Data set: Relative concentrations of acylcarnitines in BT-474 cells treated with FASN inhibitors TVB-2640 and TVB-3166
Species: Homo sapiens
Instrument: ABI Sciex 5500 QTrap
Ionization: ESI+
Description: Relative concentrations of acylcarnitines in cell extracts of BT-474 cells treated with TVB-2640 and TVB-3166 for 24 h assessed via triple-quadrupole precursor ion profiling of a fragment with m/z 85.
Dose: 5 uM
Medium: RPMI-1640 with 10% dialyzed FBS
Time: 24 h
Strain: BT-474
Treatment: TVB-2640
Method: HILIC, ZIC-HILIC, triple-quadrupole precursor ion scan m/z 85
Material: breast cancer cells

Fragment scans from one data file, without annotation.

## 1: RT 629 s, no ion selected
#MZ, Abund
188.2, 80
202.3, 60
208.0, 40
211.0, 100
214.6, 40
216.5, 40
225.1, 40
228.1, 60
233.5, 100
233.9, 40
235.3, 40
243.1, 40
270.3, 60
344.2, 60

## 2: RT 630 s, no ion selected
#MZ, Abund
186.8, 100
187.3, 43
196.2, 29
200.3, 29
202.0, 29
204.3, 29
208.3, 29
210.7, 29
216.9, 29
227.6, 29
227.9, 29
274.2, 57
370.1, 43
394.5, 43

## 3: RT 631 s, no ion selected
#MZ, Abund
185.2, 50
186.9, 50
207.6, 75
208.1, 75
211.1, 75
228.4, 75
244.1, 100
252.1, 75
275.6, 100
288.1, 75
288.4, 75
310.2, 75
342.7, 75
419.7, 75

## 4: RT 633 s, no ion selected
#MZ, Abund
185.1, 50
186.7, 75
188.2, 50
191.1, 50
191.5, 50
208.8, 100
213.8, 75
220.9, 100
226.9, 75
243.9, 100
271.2, 75
283.0, 75
348.1, 100
370.6, 75

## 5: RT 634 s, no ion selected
#MZ, Abund
185.3, 27
185.6, 18
186.0, 18
201.2, 27
208.1, 27
209.2, 27
211.2, 27
218.0, 27
225.0, 36
243.8, 100
244.1, 27
252.4, 45
300.4, 36
429.7, 27

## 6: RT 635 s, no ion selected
#MZ, Abund
190.2, 38
195.9, 62
200.9, 50
201.3, 25
204.1, 25
208.1, 25
210.8, 25
214.3, 25
226.8, 25
242.8, 100
281.2, 38
328.0, 38
397.1, 38
429.2, 38

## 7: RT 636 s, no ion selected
#MZ, Abund
186.1, 40
189.2, 40
195.3, 40
208.0, 40
208.3, 60
211.1, 100
212.3, 40
229.2, 40
230.3, 40
240.1, 60
243.4, 40
255.2, 60
349.2, 80
419.3, 80

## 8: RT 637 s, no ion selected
#MZ, Abund
185.1, 50
187.4, 50
208.3, 50
210.8, 75
211.1, 75
211.3, 50
229.1, 75
230.8, 75
247.2, 75
252.1, 100
252.6, 75
255.4, 75
289.9, 75
334.8, 75

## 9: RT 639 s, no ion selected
#MZ, Abund
186.5, 33
198.4, 33
201.2, 33
206.1, 33
208.0, 33
208.4, 50
208.7, 33
212.8, 33
213.9, 100
218.0, 33
228.5, 100
267.9, 50
281.1, 50
314.1, 50

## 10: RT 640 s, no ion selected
#MZ, Abund
185.7, 40
186.3, 40
187.0, 60
187.7, 40
188.9, 40
190.2, 40
207.8, 80
208.1, 60
228.1, 80
260.7, 60
269.4, 60
283.3, 60
305.2, 60
419.3, 100

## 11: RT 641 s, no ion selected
#MZ, Abund
194.9, 100
205.0, 67
205.2, 100
206.0, 67
208.2, 67
217.1, 100
233.3, 67
241.7, 67
253.3, 67
256.9, 67
271.5, 100
285.5, 100
296.2, 100
356.3, 100

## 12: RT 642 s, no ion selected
#MZ, Abund
185.4, 40
186.1, 40
190.0, 40
200.8, 40
202.9, 60
204.1, 40
213.2, 40
225.4, 40
228.2, 40
275.9, 100
315.4, 100
343.4, 60
376.4, 60
424.1, 80
